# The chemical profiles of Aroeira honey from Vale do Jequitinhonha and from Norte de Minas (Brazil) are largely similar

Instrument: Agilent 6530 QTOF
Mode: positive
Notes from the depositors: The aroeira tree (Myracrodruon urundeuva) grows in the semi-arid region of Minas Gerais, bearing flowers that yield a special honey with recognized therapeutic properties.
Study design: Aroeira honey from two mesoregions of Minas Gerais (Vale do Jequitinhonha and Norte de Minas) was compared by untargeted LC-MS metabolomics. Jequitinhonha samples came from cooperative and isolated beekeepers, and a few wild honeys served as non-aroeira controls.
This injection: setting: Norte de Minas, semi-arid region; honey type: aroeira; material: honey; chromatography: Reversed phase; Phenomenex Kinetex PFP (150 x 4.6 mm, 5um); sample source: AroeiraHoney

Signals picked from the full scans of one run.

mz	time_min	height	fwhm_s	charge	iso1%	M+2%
112.999	7.64	9.4e2	21	-	-	-
154.141	7.64	9.1e2	11	-	-	-
129.103	7.65	1.5e3	19	-	-	-
116.931	7.65	1.4e3	8	-	-	-
309.123	7.65	1.4e3	13	-	-	-
303.146	7.65	1.2e3	20	-	-	-
135.045	7.65	1.1e3	22	-	-	-
313.174	7.65	1.0e3	8	-	-	-
134.941	7.65	9.5e2	14	-	-	-
126.948	7.66	1.3e3	5	-	-	-
245.080	7.66	1.0e3	6	-	-	-
126.967	7.67	1.6e3	12	-	-	-
291.136	7.67	1.4e3	5	-	-	-
137.965	7.67	1.1e3	3	-	-	-
398.181	7.67	9.3e2	5	-	-	-
194.121	7.68	1.1e3	5	-	-	-
166.995	7.68	9.5e2	5	-	-	-
102.947	7.68	9.0e2	3	-	-	-
114.066	7.69	1.1e3	9	-	-	-
144.101	7.69	1.1e3	11	-	-	-
165.102	7.71	2.6e3	4	-	-	-
196.097	7.71	1.7e3	8	-	-	-
250.087	7.71	9.7e2	24	-	-	-
100.957	7.72	1.9e3	13	-	-	-
149.062	7.72	1.8e3	9	-	-	-
311.139	7.72	1.4e3	16	-	-	-
323.130	7.72	1.1e3	9	-	-	-
392.285	7.72	1.0e3	8	-	-	-
307.112	7.72	9.4e2	3	-	-	-
153.139	7.73	3.2e3	44	-	-	-
105.070	7.73	2.7e3	9	-	-	-
312.145	7.73	2.1e3	10	-	-	-
341.263	7.73	1.3e3	6	-	-	-
294.134	7.74	3.5e3	8	-	-	-
238.145	7.74	2.3e3	5	-	-	-
149.058	7.74	1.7e3	3	-	-	-
111.045	7.74	1.5e3	25	-	-	-
239.146	7.74	1.0e3	12	-	-	-
162.094	7.74	9.7e2	4	-	-	-
233.136	7.75	1.1e3	10	-	-	-
262.135	7.76	3.3e3	10	1	23	-
154.975	7.76	1.2e3	14	-	-	-
382.147	7.77	1.8e3	35	1	34	-
123.097	7.77	1.1e3	4	-	-	-
223.062	7.77	1.1e3	6	-	-	-
309.099	7.78	2.5e3	8	-	-	-
234.151	7.78	1.6e3	4	-	-	-
277.096	7.78	1.5e3	4	-	-	-
146.059	7.78	1.4e3	5	-	-	-
317.113	7.78	9.1e2	12	-	-	-
129.053	7.79	9.2e2	4	-	-	-
320.184	7.79	1.8e3	4	-	-	-
120.907	7.79	1.5e3	8	-	-	-
265.024	7.79	1.4e3	9	-	-	-
273.182	7.79	9.9e2	3	-	-	-
127.075	7.79	9.8e2	8	-	-	-
174.990	7.79	9.0e2	8	-	-	-
166.958	7.80	1.4e3	14	-	-	-
351.077	7.80	1.3e3	6	-	-	-
367.152	7.80	1.2e3	6	-	-	-
149.096	7.80	9.0e2	3	-	-	-
247.108	7.81	2.1e3	5	1	25	-
124.964	7.81	1.1e3	12	-	-	-
243.941	7.84	1.1e3	12	-	-	-
109.944	7.84	1.1e3	2	-	-	-
223.063	7.84	9.9e2	11	-	-	-
119.087	7.84	9.4e2	6	-	-	-
157.077	7.86	3.5e3	4	-	-	-
158.061	7.86	1.7e3	5	-	-	-
441.802	7.86	1.4e3	31	-	-	-
233.136	7.87	1.2e3	14	-	-	-
303.173	7.87	1.1e3	4	-	-	-
175.088	7.87	1.0e3	5	-	-	-
217.104	7.88	1.7e3	10	-	-	-
255.269	7.88	1.1e3	12	-	-	-
174.149	7.88	9.5e2	3	-	-	-
151.113	7.89	1.2e3	6	-	-	-
313.178	7.89	9.2e2	8	-	-	-
275.111	7.90	2.4e3	12	-	-	-
363.117	7.90	1.2e3	15	-	-	-
192.101	7.90	1.1e3	14	-	-	-
122.055	7.90	1.1e3	4	-	-	-
225.109	7.90	1.1e3	11	-	-	-
194.117	7.90	1.1e3	17	-	-	-
207.033	7.91	1.4e3	7	-	-	-
175.919	7.91	9.4e2	36	-	-	-
291.140	7.92	1.1e3	14	-	-	-
347.085	7.93	9.8e2	18	-	-	-
327.136	7.95	3.1e3	5	1	37	-
479.165	7.95	1.2e3	3	-	-	-
140.955	7.95	1.1e3	10	-	-	-
104.107	7.95	9.3e2	7	-	-	-
319.130	7.96	2.1e3	18	-	-	-
279.163	7.96	1.3e3	4	-	-	-
123.117	7.96	1.3e3	16	-	-	-
201.122	7.96	1.1e3	7	-	-	-
289.115	7.96	9.8e2	5	-	-	-
234.045	7.96	2.5e3	4	-	-	-
365.106	7.96	1.4e3	12	-	-	-
371.170	7.96	1.3e3	5	-	-	-
243.944	7.96	1.0e3	6	-	-	-
240.061	7.97	3.2e3	4	-	-	-
123.045	7.97	2.7e3	5	-	-	-
108.057	7.97	2.3e3	4	-	-	-
119.050	7.97	1.9e3	4	-	-	-
501.161	7.97	1.8e3	4	-	-	-
371.166	7.97	1.4e3	5	-	-	-
387.162	7.97	1.4e3	4	-	-	-
105.045	7.97	1.3e3	3	-	-	-
167.036	7.97	1.2e3	2	-	-	-
140.958	7.97	1.2e3	3	-	-	-
359.123	7.97	1.2e3	5	-	-	-
138.097	7.97	9.4e2	5	-	-	-
103.055	7.98	3.4e3	4	-	-	-
360.106	7.98	2.8e3	8	1	23	-
120.057	7.98	2.3e3	4	-	-	-
107.050	7.98	2.3e3	4	-	-	-
218.079	7.98	1.6e3	4	-	-	-
117.058	7.98	1.3e3	3	-	-	-
332.021	7.98	1.2e3	4	-	-	-
296.151	7.98	9.9e2	11	-	-	-
399.128	7.98	9.5e2	10	-	-	-
337.140	7.99	3.3e3	20	-	-	-
367.153	7.99	2.4e3	5	-	-	-
323.163	7.99	2.2e3	6	-	-	-
305.154	7.99	1.4e3	4	-	-	-
114.067	7.99	1.1e3	11	-	-	-
314.162	7.99	1.0e3	8	-	-	-
323.160	8.00	2.3e3	6	-	-	-
310.130	8.00	1.8e3	5	-	-	-
305.150	8.00	1.0e3	7	-	-	-
330.189	8.01	1.2e3	5	-	-	-
254.093	8.01	3.6e3	4	-	-	-
289.090	8.01	1.5e3	19	-	-	-
165.055	8.01	1.2e3	8	-	-	-
144.102	8.01	1.0e3	9	-	-	-
392.288	8.01	1.0e3	6	-	-	-
216.980	8.01	9.6e2	14	-	-	-
279.158	8.02	1.7e3	2	-	-	-
127.039	8.02	1.3e3	40	-	-	-
231.121	8.03	2.3e3	16	-	-	-
228.103	8.03	1.1e3	4	-	-	-
309.125	8.03	1.0e3	26	-	-	-
111.046	8.03	1.0e3	13	-	-	-
110.976	8.04	2.3e3	13	-	-	-
349.140	8.04	2.2e3	12	-	-	-
129.105	8.04	1.2e3	4	-	-	-
309.099	8.05	2.3e3	8	-	-	-
351.081	8.05	1.7e3	21	-	-	-
311.137	8.05	1.1e3	14	-	-	-
273.092	8.05	9.4e2	5	-	-	-
170.996	8.06	1.4e3	17	-	-	-
349.095	8.06	9.1e2	9	-	-	-
243.941	8.06	9.1e2	18	-	-	-
272.091	8.06	1.9e3	3	-	-	-
133.928	8.06	1.8e3	19	-	-	-
530.209	8.06	1.1e3	10	-	-	-
122.054	8.07	1.4e3	11	-	-	-
314.157	8.07	1.1e3	5	-	-	-
295.128	8.07	9.8e2	6	-	-	-
363.117	8.08	1.2e3	11	-	-	-
223.064	8.08	1.2e3	4	-	-	-
338.146	8.08	9.2e2	4	-	-	-
132.081	8.09	2.8e3	5	-	-	-
178.087	8.10	1.7e3	7	-	-	-
123.099	8.11	1.4e3	26	-	-	-
227.124	8.12	1.4e3	4	-	-	-
104.051	8.12	1.2e3	6	-	-	-
140.985	8.12	9.2e2	9	-	-	-
132.045	8.12	2.8e3	4	-	-	-
429.241	8.12	1.1e3	28	-	-	-
126.948	8.12	1.0e3	10	-	-	-
259.107	8.12	9.6e2	7	-	-	-
242.093	8.13	2.2e3	4	-	-	-
142.948	8.13	9.2e2	14	-	-	-
529.202	8.14	3.4e3	10	-	-	-
217.106	8.14	1.5e3	21	-	-	-
223.060	8.14	1.2e3	4	-	-	-
390.182	8.15	9.2e2	7	-	-	-
320.185	8.16	2.6e3	5	-	-	-
152.979	8.16	1.1e3	10	-	-	-
257.093	8.17	1.9e3	5	-	-	-
266.140	8.17	1.5e3	6	-	-	-
356.134	8.17	1.1e3	2	-	-	-
135.081	8.17	3.0e3	5	-	-	-
231.120	8.17	1.1e3	4	-	-	-
194.117	8.17	9.1e2	13	-	-	-
161.062	8.18	1.6e3	4	-	-	-
150.127	8.18	1.2e3	5	-	-	-
140.955	8.18	1.1e3	7	-	-	-
365.108	8.18	1.1e3	4	-	-	-
165.057	8.18	1.1e3	6	-	-	-
109.074	8.18	9.1e2	5	-	-	-
327.136	8.19	1.5e3	6	-	-	-
347.083	8.19	1.1e3	14	-	-	-
337.138	8.20	1.1e3	7	-	-	-
347.087	8.20	1.1e3	4	-	-	-
152.983	8.20	9.3e2	9	-	-	-
371.168	8.21	2.9e3	5	-	-	-
451.170	8.21	1.6e3	4	-	-	-
132.104	8.21	1.2e3	3	-	-	-
173.073	8.23	1.5e3	4	-	-	-
446.799	8.23	9.9e2	11	-	-	-
126.967	8.23	1.0e3	3	-	-	-
149.059	8.24	2.0e3	15	-	-	-
315.158	8.24	2.0e3	15	-	-	-
347.124	8.24	1.4e3	10	-	-	-
158.060	8.24	1.2e3	8	-	-	-
124.039	8.24	1.1e3	8	-	-	-
390.179	8.25	1.9e3	3	-	-	-
334.110	8.25	1.4e3	4	-	-	-
261.045	8.25	1.1e3	5	-	-	-
105.035	8.25	1.0e3	12	-	-	-
258.113	8.25	9.8e2	8	-	-	-
301.195	8.26	1.6e3	9	-	-	-
365.105	8.26	1.2e3	8	-	-	-
129.054	8.26	9.3e2	17	-	-	-
303.138	8.27	2.4e3	6	-	-	-
225.110	8.27	2.3e3	8	-	-	-
276.122	8.27	2.2e3	6	-	-	-
145.085	8.27	1.1e3	17	-	-	-
114.092	8.28	3.4e3	13	-	-	-
331.129	8.28	2.6e3	10	-	-	-
146.060	8.28	2.4e3	6	-	-	-
218.066	8.28	1.6e3	5	-	-	-
332.120	8.28	1.2e3	9	-	-	-
351.082	8.28	1.0e3	3	-	-	-
114.066	8.28	1.0e3	10	-	-	-
198.092	8.28	9.0e2	5	-	-	-
165.065	8.28	2.9e3	4	-	-	-
154.974	8.28	1.0e3	5	-	-	-
205.096	8.28	9.3e2	11	-	-	-
321.145	8.29	2.1e3	7	-	-	-
135.044	8.29	1.7e3	6	-	-	-
128.143	8.29	1.1e3	12	-	-	-
273.219	8.29	9.8e2	10	-	-	-
290.113	8.30	1.3e3	4	-	-	-
158.096	8.30	9.1e2	5	-	-	-
190.122	8.31	1.5e3	6	-	-	-
257.188	8.31	1.4e3	6	-	-	-
363.114	8.31	1.3e3	6	-	-	-
329.113	8.31	1.2e3	5	-	-	-
236.128	8.31	1.1e3	4	-	-	-
109.076	8.32	1.3e3	3	-	-	-
152.979	8.33	1.2e3	15	-	-	-
259.078	8.33	1.2e3	14	-	-	-
150.130	8.33	9.8e2	6	-	-	-
193.929	8.34	1.1e3	3	-	-	-
451.167	8.35	1.1e3	3	-	-	-
360.103	8.36	1.6e3	7	-	-	-
234.148	8.36	1.6e3	19	-	-	-
345.145	8.37	3.3e3	4	-	-	-
149.059	8.37	1.6e3	13	-	-	-
304.130	8.38	2.3e3	4	-	-	-
346.150	8.38	1.4e3	4	-	-	-
441.802	8.38	1.3e3	22	-	-	-
274.106	8.38	1.1e3	4	-	-	-
347.085	8.38	1.0e3	9	-	-	-
185.107	8.38	9.1e2	14	-	-	-
313.178	8.39	1.2e3	4	-	-	-
267.120	8.39	1.2e3	4	-	-	-
140.957	8.39	1.2e3	16	-	-	-
303.138	8.39	9.9e2	5	-	-	-
441.299	8.40	1.4e3	11	-	-	-
150.116	8.40	1.3e3	5	-	-	-
365.110	8.40	1.3e3	5	-	-	-
463.170	8.41	1.8e3	8	-	-	-
111.045	8.41	1.6e3	9	-	-	-
223.063	8.41	1.1e3	12	-	-	-
355.188	8.42	1.5e3	5	-	-	-
273.185	8.43	1.7e3	31	-	-	-
357.105	8.43	1.4e3	3	-	-	-
371.313	8.43	1.2e3	6	-	-	-
441.294	8.43	9.1e2	9	-	-	-
283.175	8.44	2.6e3	6	-	-	-
279.153	8.44	1.3e3	6	-	-	-
400.148	8.44	1.1e3	5	-	-	-
126.948	8.44	9.6e2	12	-	-	-
394.303	8.44	9.5e2	9	-	-	-
190.123	8.45	2.8e3	4	-	-	-
217.105	8.45	1.8e3	14	-	-	-
499.141	8.45	1.7e3	4	-	-	-
304.117	8.45	1.2e3	3	-	-	-
104.107	8.45	1.0e3	9	-	-	-
231.120	8.45	9.4e2	8	-	-	-
132.102	8.47	1.5e3	11	-	-	-
154.975	8.47	1.3e3	7	-	-	-
126.966	8.47	1.2e3	6	-	-	-
507.268	8.47	1.1e3	6	-	-	-
309.127	8.47	1.1e3	10	-	-	-
122.053	8.47	9.8e2	12	-	-	-
161.060	8.48	2.2e3	23	-	-	-
137.060	8.48	1.7e3	8	-	-	-
234.147	8.48	1.4e3	4	-	-	-
116.071	8.48	1.1e3	6	-	-	-
127.074	8.48	1.1e3	4	-	-	-
310.127	8.48	9.1e2	16	-	-	-
136.113	8.49	1.2e3	14	-	-	-
194.117	8.49	1.0e3	13	-	-	-
102.944	8.49	1.0e3	4	-	-	-
461.156	8.49	9.7e2	3	-	-	-
201.122	8.49	9.3e2	10	-	-	-
193.930	8.50	9.7e2	15	-	-	-
211.086	8.50	9.2e2	5	-	-	-
287.109	8.50	1.2e3	5	-	-	-
122.055	8.50	9.3e2	28	-	-	-
113.000	8.50	9.2e2	5	-	-	-
179.073	8.51	1.2e3	5	-	-	-
244.940	8.52	1.8e3	3	-	-	-
325.117	8.53	2.0e3	4	-	-	-
275.048	8.53	1.8e3	4	-	-	-
347.083	8.54	1.2e3	4	-	-	-
116.930	8.54	1.1e3	6	-	-	-
128.049	8.54	1.1e3	6	-	-	-
133.066	8.54	9.4e2	5	-	-	-
331.130	8.55	3.2e3	6	-	-	-
297.030	8.55	1.6e3	9	-	-	-
169.076	8.55	1.6e3	3	-	-	-
324.149	8.55	1.5e3	5	-	-	-
245.103	8.55	1.2e3	3	-	-	-
122.966	8.56	1.1e3	3	-	-	-
363.111	8.56	9.3e2	5	-	-	-
365.108	8.58	1.4e3	8	-	-	-
133.084	8.59	3.6e3	6	-	-	-
190.123	8.59	3.4e3	3	-	-	-
206.100	8.59	1.5e3	4	-	-	-
217.107	8.59	1.3e3	5	-	-	-
166.958	8.59	9.4e2	5	-	-	-
161.104	8.60	1.8e3	4	-	-	-
375.155	8.60	1.5e3	5	-	-	-
399.127	8.60	1.3e3	8	-	-	-
105.070	8.60	1.2e3	8	-	-	-
551.232	8.60	1.0e3	5	-	-	-
114.066	8.60	9.2e2	10	-	-	-
465.188	8.60	2.8e3	4	-	-	-
275.050	8.60	2.4e3	9	-	-	-
289.119	8.60	2.3e3	5	-	-	-
447.134	8.60	1.7e3	3	-	-	-
116.057	8.60	1.2e3	4	-	-	-
127.052	8.60	1.1e3	4	-	-	-
265.026	8.60	1.1e3	4	-	-	-
140.956	8.60	9.8e2	15	-	-	-
227.079	8.61	2.9e3	5	-	-	-
234.149	8.61	1.6e3	26	-	-	-
341.020	8.61	1.4e3	4	-	-	-
372.169	8.61	1.3e3	5	-	-	-
324.142	8.61	1.3e3	3	-	-	-
103.055	8.61	1.2e3	6	-	-	-
157.077	8.61	1.0e3	4	-	-	-
429.167	8.62	1.5e3	4	-	-	-
150.113	8.62	1.5e3	16	-	-	-
157.001	8.62	1.1e3	9	-	-	-
335.164	8.62	1.1e3	3	-	-	-
310.125	8.63	9.3e2	12	-	-	-
323.196	8.63	9.3e2	9	-	-	-
353.121	8.64	3.0e3	5	-	-	-
149.059	8.64	1.7e3	7	-	-	-
152.903	8.64	1.6e3	13	-	-	-
121.085	8.64	1.1e3	6	-	-	-
261.130	8.65	1.8e3	18	-	-	-
360.106	8.65	1.3e3	8	-	-	-
154.973	8.65	1.1e3	5	-	-	-
431.181	8.66	1.8e3	7	1	21	-
365.136	8.66	1.8e3	5	-	-	-
244.941	8.66	1.6e3	5	-	-	-
340.168	8.66	1.2e3	3	-	-	-
372.173	8.66	1.0e3	6	-	-	-
429.239	8.66	1.0e3	12	-	-	-
313.176	8.66	1.0e3	17	-	-	-
384.197	8.66	9.0e2	4	-	-	-
111.045	8.67	1.4e3	10	-	-	-
162.056	8.67	1.3e3	6	-	-	-
280.144	8.67	1.3e3	5	-	-	-
201.122	8.67	1.1e3	5	-	-	-
265.024	8.67	1.1e3	5	-	-	-
152.979	8.67	1.0e3	5	-	-	-
446.797	8.67	9.3e2	16	-	-	-
134.941	8.67	9.0e2	15	-	-	-
287.105	8.68	1.8e3	6	-	-	-
405.166	8.68	1.2e3	5	-	-	-
441.300	8.68	1.2e3	14	-	-	-
179.070	8.69	1.6e3	5	-	-	-
371.315	8.69	9.4e2	9	-	-	-
473.828	8.70	9.9e2	3	-	-	-
233.136	8.71	1.2e3	16	-	-	-
170.999	8.71	1.1e3	3	-	-	-
256.109	8.71	1.6e3	4	-	-	-
229.068	8.71	1.5e3	10	-	-	-
347.084	8.71	1.5e3	5	-	-	-
522.188	8.71	9.8e2	5	-	-	-
122.970	8.72	1.3e3	11	-	-	-
217.104	8.72	1.2e3	4	-	-	-
309.125	8.72	9.9e2	19	-	-	-
193.930	8.72	9.3e2	10	-	-	-
271.106	8.73	1.7e3	6	-	-	-
349.140	8.73	1.2e3	8	-	-	-
211.087	8.74	2.0e3	4	-	-	-
271.109	8.74	1.8e3	4	-	-	-
217.107	8.74	1.5e3	15	-	-	-
152.982	8.74	1.2e3	20	-	-	-
